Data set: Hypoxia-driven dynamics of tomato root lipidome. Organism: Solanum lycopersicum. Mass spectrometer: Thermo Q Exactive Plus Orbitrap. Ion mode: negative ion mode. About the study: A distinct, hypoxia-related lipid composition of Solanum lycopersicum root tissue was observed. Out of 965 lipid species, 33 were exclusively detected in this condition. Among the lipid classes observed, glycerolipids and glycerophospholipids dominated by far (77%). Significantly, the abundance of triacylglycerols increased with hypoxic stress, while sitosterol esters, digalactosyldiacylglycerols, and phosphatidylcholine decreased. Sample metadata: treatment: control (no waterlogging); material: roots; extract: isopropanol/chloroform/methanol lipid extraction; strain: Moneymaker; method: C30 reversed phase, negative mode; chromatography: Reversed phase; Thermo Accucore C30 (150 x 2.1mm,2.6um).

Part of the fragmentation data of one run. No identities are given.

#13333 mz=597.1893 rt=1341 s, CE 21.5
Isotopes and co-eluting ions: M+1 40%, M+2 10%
# peak_mz	RA
100.9323	16
112.9843	14
115.9194	48
158.9745	100

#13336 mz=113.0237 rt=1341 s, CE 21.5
# peak_mz	RA
68.9943	100

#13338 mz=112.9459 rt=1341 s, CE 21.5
# peak_mz	RA
68.9943	100

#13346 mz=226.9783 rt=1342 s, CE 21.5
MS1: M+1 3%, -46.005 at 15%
# peak_mz	RA
68.9942	10
112.9843	100
115.9197	4
158.9745	4

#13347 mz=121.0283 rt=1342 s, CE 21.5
# peak_mz	RA
69.9189	22
94.0286	3
121.0282	100

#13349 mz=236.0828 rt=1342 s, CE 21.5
# peak_mz	RA
91.9298	16
103.9186	18
107.9248	7
146.0127	8
174.0086	33
176.0246	88
178.0403	100
203.9402	16
204.9405	21
236.0834	21

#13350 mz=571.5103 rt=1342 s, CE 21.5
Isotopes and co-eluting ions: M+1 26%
# peak_mz	RA
154.9761	1
237.9302	1
326.7679	1
527.5190	7
571.5100	100

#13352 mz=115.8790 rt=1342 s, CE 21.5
# peak_mz	RA
69.4783	25
99.9244	100
115.8788	6

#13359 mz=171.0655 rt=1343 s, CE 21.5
# peak_mz	RA
64.0107	9
109.0649	11
111.0803	13
127.0752	100
127.1115	22
171.0651	54

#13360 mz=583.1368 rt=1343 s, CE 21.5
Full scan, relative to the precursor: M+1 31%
# peak_mz	RA
71.0464	47
71.0502	24
98.9474	28
100.9322	46
115.9196	93
144.9222	100
157.9116	12
444.9747	15
454.7870	14
492.2307	16

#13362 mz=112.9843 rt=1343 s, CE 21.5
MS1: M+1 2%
# peak_mz	RA
68.9943	100
112.9843	10

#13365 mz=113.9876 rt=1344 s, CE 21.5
# peak_mz	RA
59.0487	5
68.9943	100
69.9976	91
71.0404	6
97.9299	23
113.9877	20

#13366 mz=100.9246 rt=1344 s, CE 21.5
# peak_mz	RA
83.9296	2
100.9246	100

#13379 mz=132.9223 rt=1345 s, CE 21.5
# peak_mz	RA
100.9322	10
115.9194	100
116.9196	4
132.9222	16

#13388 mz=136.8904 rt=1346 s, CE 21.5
# peak_mz	RA
93.0331	24
108.0208	2
136.8905	100

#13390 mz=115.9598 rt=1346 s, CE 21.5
# peak_mz	RA
97.9300	5
99.9244	100

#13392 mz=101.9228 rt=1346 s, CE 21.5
# peak_mz	RA
57.0331	4
71.0417	8
71.0467	7
71.0499	5
99.9244	100
101.9228	85

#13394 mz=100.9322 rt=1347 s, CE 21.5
# peak_mz	RA
83.9293	1
100.9322	100

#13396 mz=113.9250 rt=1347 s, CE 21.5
# peak_mz	RA
59.0487	2
68.9943	56
69.9976	54
97.9298	11
113.9249	100

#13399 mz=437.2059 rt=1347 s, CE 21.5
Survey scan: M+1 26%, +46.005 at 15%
# peak_mz	RA
68.9942	10
97.2670	4
112.9843	100

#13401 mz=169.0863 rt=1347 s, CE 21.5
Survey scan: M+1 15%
# peak_mz	RA
71.0489	6
97.0647	14
123.0800	6
125.0597	8
125.0959	100
169.0861	51

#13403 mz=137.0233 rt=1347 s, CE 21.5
# peak_mz	RA
54.8912	7
93.0332	99
94.0287	8
108.0206	12
137.0234	100

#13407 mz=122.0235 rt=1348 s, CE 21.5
# peak_mz	RA
79.9463	7
94.0283	27
95.0120	9
122.0235	100

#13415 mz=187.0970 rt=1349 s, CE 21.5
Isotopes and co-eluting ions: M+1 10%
# peak_mz	RA
99.9242	3
100.9322	2
115.9192	2
125.0959	48
142.8967	12
143.1070	3
143.8980	15
158.8920	20
159.8931	25
187.0970	100

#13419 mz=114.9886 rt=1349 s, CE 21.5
# peak_mz	RA
68.9942	21
97.9299	12
99.9244	100

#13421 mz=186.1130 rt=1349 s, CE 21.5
# peak_mz	RA
55.0148	3
70.0769	14
70.0812	11
125.0958	55
139.8887	4
142.8971	16
158.8922	24
186.1129	100

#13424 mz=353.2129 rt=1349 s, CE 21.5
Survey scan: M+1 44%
# peak_mz	RA
71.0438	8
71.0482	5
86.0230	2
266.9160	3
277.0589	2
314.2236	2
353.2126	100

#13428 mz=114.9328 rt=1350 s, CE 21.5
# peak_mz	RA
68.9943	16
97.9299	10
99.9244	70
114.9328	100

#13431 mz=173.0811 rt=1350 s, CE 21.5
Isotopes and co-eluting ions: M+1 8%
# peak_mz	RA
57.0332	5
59.0122	10
70.9911	20
99.9243	9
111.0803	54
115.9186	8
116.9269	13
127.1113	6
129.8778	14
173.0812	100

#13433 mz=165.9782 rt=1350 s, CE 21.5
# peak_mz	RA
57.9742	2
115.1377	2
135.0919	2
165.9782	100

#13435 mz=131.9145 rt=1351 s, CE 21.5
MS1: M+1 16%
# peak_mz	RA
99.9244	7
100.9322	6
115.9194	100

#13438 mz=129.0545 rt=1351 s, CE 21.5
# peak_mz	RA
54.9105	16
84.9373	23
85.0280	83
97.9293	22
99.9243	100
101.0229	23
123.1019	17
129.0542	28

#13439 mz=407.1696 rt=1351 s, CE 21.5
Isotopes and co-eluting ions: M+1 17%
# peak_mz	RA
68.9945	7
95.9220	5
112.9843	100
247.8843	6
370.7903	5
397.0301	6

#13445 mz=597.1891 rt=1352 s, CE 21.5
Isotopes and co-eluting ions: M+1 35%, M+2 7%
# peak_mz	RA
100.9324	17
112.9845	10
115.9194	41
158.9745	100

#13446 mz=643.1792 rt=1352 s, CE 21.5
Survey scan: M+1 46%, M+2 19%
# peak_mz	RA
100.9324	18
115.9195	47
158.9745	100

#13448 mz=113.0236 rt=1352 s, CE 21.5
# peak_mz	RA
68.9943	100

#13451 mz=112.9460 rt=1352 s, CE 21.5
# peak_mz	RA
68.9943	100

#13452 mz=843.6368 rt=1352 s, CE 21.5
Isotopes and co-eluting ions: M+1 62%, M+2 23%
# peak_mz	RA
105.0342	65
140.1239	67
158.9739	100
192.7987	67
304.8796	65
460.3994	76
554.7655	81
579.3492	84
715.4041	77
810.0915	81

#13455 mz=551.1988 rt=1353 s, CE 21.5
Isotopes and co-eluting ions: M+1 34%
# peak_mz	RA
68.9942	9
112.9843	100

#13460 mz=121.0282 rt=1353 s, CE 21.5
# peak_mz	RA
69.9170	9
69.9213	14
94.0283	6
121.0282	100

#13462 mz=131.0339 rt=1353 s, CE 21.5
# peak_mz	RA
57.0675	3
70.9012	17
75.0635	3
85.0644	10
87.0437	33
98.9375	5
99.9244	31
113.0231	5
113.9250	100
131.0336	14

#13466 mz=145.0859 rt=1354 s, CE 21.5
# peak_mz	RA
83.0487	3
99.9244	5
100.9322	67
101.0594	3
101.9324	7
115.9194	100
116.9193	12
116.9272	5

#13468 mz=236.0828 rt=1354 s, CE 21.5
# peak_mz	RA
91.9299	20
103.9186	21
145.9297	11
174.0091	19
176.0245	80
178.0400	100
203.9403	17
204.9403	11
219.1741	15
236.0830	23

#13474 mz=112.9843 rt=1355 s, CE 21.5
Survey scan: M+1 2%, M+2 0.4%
# peak_mz	RA
68.9943	100
112.9843	10

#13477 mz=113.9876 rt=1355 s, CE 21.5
# peak_mz	RA
68.9943	100
69.9976	79
97.9299	25
113.9877	19

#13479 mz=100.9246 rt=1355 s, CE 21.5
# peak_mz	RA
99.9244	34
100.9020	1
100.9246	35
100.9322	100
100.9669	1

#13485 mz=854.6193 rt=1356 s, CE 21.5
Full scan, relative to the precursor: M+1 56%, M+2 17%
# peak_mz	RA
100.9323	18
115.9194	39
158.9745	100

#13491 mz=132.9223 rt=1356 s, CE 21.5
# peak_mz	RA
100.9322	8
115.9194	100
116.9197	4
132.9223	18

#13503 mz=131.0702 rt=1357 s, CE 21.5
# peak_mz	RA
66.9452	4
70.9048	21
85.0644	17
87.0436	34
88.9263	4
98.9376	9
99.9245	29
113.9249	100
127.1033	5
131.0701	29

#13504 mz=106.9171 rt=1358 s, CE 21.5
# peak_mz	RA
65.9970	19
71.0431	67
71.0478	46
71.0510	33
89.9241	39
106.9169	100

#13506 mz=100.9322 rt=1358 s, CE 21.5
# peak_mz	RA
99.9244	32
100.8956	1
100.9021	1
100.9246	30
100.9322	100
100.9661	1
101.0231	1

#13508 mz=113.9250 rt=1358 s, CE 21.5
# peak_mz	RA
68.9943	75
69.9976	64
97.9301	12
113.9249	100

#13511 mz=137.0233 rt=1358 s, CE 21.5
# peak_mz	RA
93.0331	100
104.8864	7
108.0201	12
137.0235	92

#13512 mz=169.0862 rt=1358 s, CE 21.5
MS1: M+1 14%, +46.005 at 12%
# peak_mz	RA
62.8882	3
71.0487	8
97.0646	10
98.0460	3
125.0595	6
125.0960	100
169.0862	38

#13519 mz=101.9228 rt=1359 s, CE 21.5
# peak_mz	RA
57.0331	5
99.9244	100
101.9227	88

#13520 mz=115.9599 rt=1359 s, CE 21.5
# peak_mz	RA
71.0443	6
99.9244	100
115.9599	6

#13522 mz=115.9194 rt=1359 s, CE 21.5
# peak_mz	RA
99.9244	13
115.9194	100

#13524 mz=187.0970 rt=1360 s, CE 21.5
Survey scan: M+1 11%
# peak_mz	RA
113.9244	2
115.9193	2
125.0960	48
126.1000	2
142.8973	6
143.8981	11
158.8925	8
159.8932	9
169.0860	3
187.0970	100

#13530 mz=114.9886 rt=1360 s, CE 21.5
# peak_mz	RA
68.9943	27
97.9299	15
99.9244	100

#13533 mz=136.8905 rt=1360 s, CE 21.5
# peak_mz	RA
51.9526	4
93.0332	45
108.0204	5
111.8741	3
124.0663	4
136.8907	100

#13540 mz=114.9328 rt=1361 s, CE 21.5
# peak_mz	RA
68.9942	24
97.9301	11
99.9244	65
114.9328	100

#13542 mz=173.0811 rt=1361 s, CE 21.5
# peak_mz	RA
57.0331	3
59.0122	6
99.9243	6
103.1022	3
111.0803	61
115.9193	7
116.9271	11
127.1114	7
129.0905	6
173.0811	100

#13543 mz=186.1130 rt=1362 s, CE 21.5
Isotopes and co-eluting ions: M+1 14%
# peak_mz	RA
125.0959	54
142.8968	9
156.1704	3
158.8921	16
177.1435	3
186.1127	100

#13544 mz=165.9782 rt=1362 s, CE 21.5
# peak_mz	RA
57.9744	2
83.0392	2
99.9484	2
138.9734	2
145.0088	2
165.9782	100

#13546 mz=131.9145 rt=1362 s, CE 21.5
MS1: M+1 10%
# peak_mz	RA
99.9246	5
100.9321	6
115.9194	100

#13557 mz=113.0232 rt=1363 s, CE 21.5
# peak_mz	RA
68.9943	100

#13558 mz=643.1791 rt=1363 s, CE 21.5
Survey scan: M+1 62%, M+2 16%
# peak_mz	RA
100.9323	20
115.9194	45
158.9746	100

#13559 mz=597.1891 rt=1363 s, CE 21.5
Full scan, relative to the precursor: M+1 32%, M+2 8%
# peak_mz	RA
100.9322	16
112.9843	12
115.9194	48
158.9745	100

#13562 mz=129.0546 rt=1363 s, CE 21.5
# peak_mz	RA
73.0752	22
85.0282	78
99.9243	100
101.0231	41
129.0546	48

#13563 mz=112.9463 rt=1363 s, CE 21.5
# peak_mz	RA
68.9943	100

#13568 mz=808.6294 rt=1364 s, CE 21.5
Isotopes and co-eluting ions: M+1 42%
# peak_mz	RA
68.9943	13
71.0455	5
71.0496	3
112.9843	100

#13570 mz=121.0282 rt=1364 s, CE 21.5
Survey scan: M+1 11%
# peak_mz	RA
69.9152	8
69.9195	19
94.0285	6
101.9611	2
121.0283	100

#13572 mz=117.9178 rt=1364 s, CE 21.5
# peak_mz	RA
70.0946	7
99.9244	100
100.9245	17
101.9228	5
117.9179	34

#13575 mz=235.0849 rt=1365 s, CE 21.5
# peak_mz	RA
90.9321	79
102.9321	34
106.9273	36
128.9844	36
145.0155	100
146.9589	68
176.0249	30
178.0403	45
202.9392	47
203.9415	21

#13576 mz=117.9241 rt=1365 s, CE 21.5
# peak_mz	RA
68.8999	9
68.9041	2
99.9244	63
100.9246	10
101.9232	3
117.9273	100

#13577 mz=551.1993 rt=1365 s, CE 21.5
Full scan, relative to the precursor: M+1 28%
# peak_mz	RA
68.9942	10
112.9843	100

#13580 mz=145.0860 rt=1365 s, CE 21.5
# peak_mz	RA
99.9243	5
100.9322	62
101.0595	4
101.9324	6
115.9194	100
116.9196	10
116.9274	3

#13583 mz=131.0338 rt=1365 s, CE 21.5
# peak_mz	RA
69.0331	5
85.0644	7
87.0437	43
98.9378	5
99.9244	28
113.0234	7
113.9250	100
131.0338	15

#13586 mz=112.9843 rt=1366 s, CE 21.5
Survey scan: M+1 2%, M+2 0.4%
# peak_mz	RA
68.9943	100
112.9843	10

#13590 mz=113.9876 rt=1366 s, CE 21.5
# peak_mz	RA
57.0332	4
59.0486	3
68.9943	100
69.9976	86
71.0412	7
97.9298	22
113.9877	18

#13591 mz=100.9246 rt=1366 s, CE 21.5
# peak_mz	RA
99.9244	34
100.8984	1
100.9247	34
100.9322	100

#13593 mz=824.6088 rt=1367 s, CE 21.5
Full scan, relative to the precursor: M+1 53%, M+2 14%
# peak_mz	RA
100.9322	18
115.9194	42
158.9745	100

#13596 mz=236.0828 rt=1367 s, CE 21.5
# peak_mz	RA
91.9299	27
103.9186	17
112.9843	9
145.9301	8
174.0089	19
176.0244	71
178.0401	100
203.9400	13
204.9401	12
236.0822	29

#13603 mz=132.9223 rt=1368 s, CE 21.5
# peak_mz	RA
100.9322	8
115.9194	100
116.9194	6
132.9222	20

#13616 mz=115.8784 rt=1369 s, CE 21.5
# peak_mz	RA
71.0432	6
99.9244	100
115.8810	5

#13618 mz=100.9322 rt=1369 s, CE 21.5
# peak_mz	RA
99.9244	26
100.9021	1
100.9247	30
100.9322	100
100.9595	1
100.9660	3

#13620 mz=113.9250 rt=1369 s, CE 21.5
# peak_mz	RA
59.0487	2
68.9943	50
69.9976	48
97.9299	13
113.9249	100

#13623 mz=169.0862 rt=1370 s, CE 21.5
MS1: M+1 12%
# peak_mz	RA
71.0488	8
74.8765	4
97.0644	8
125.0597	9
125.0960	100
141.0900	4
169.0861	38

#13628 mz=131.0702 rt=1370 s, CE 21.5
# peak_mz	RA
59.0124	4
70.9003	13
71.9983	3
85.0643	13
87.0435	27
92.9230	3
99.9244	29
113.9250	100
131.0702	16

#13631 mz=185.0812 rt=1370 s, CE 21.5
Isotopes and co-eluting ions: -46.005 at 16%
# peak_mz	RA
123.0805	10
125.0959	22
140.8990	57
141.0908	58
156.8938	100
185.0813	58

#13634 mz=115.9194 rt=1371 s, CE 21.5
# peak_mz	RA
69.3259	2
69.3301	3
99.9244	12
115.9194	100

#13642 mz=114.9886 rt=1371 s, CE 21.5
# peak_mz	RA
68.9943	16
97.9299	15
99.9244	100

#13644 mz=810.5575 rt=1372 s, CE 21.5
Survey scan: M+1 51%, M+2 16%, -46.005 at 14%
# peak_mz	RA
71.0167	19
100.9323	31
115.9194	80
116.9271	4
144.9224	100
144.9589	10
158.9752	5
177.9156	4
341.3748	4
808.0598	5

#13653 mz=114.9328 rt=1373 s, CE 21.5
# peak_mz	RA
68.9942	14
97.9300	11
99.9244	64
114.9328	100

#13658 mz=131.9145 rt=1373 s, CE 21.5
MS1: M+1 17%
# peak_mz	RA
70.5069	4
99.9243	8
100.9322	7
115.9194	100

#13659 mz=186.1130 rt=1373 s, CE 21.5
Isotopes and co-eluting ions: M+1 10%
# peak_mz	RA
59.0121	4
69.0993	2
125.0960	47
130.9243	2
141.9039	3
142.0939	3
142.8973	13
158.8921	13
186.1128	100

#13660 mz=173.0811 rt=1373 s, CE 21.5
# peak_mz	RA
59.0124	10
99.9243	10
111.0802	51
115.9196	8
116.9273	13
127.1118	6
129.0542	4
129.0908	5
129.8780	12
173.0812	100

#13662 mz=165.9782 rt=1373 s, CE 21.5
# peak_mz	RA
54.2050	1
97.2653	5
97.2711	3
110.2096	2
165.9782	100

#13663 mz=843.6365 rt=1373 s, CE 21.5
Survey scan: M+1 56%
# peak_mz	RA
70.9897	100
100.9321	43
115.9193	54
155.0398	26
158.9745	90
181.0363	29
199.1801	27
218.9697	27
236.8473	28
241.0697	30

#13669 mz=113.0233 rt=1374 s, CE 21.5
# peak_mz	RA
68.9943	100
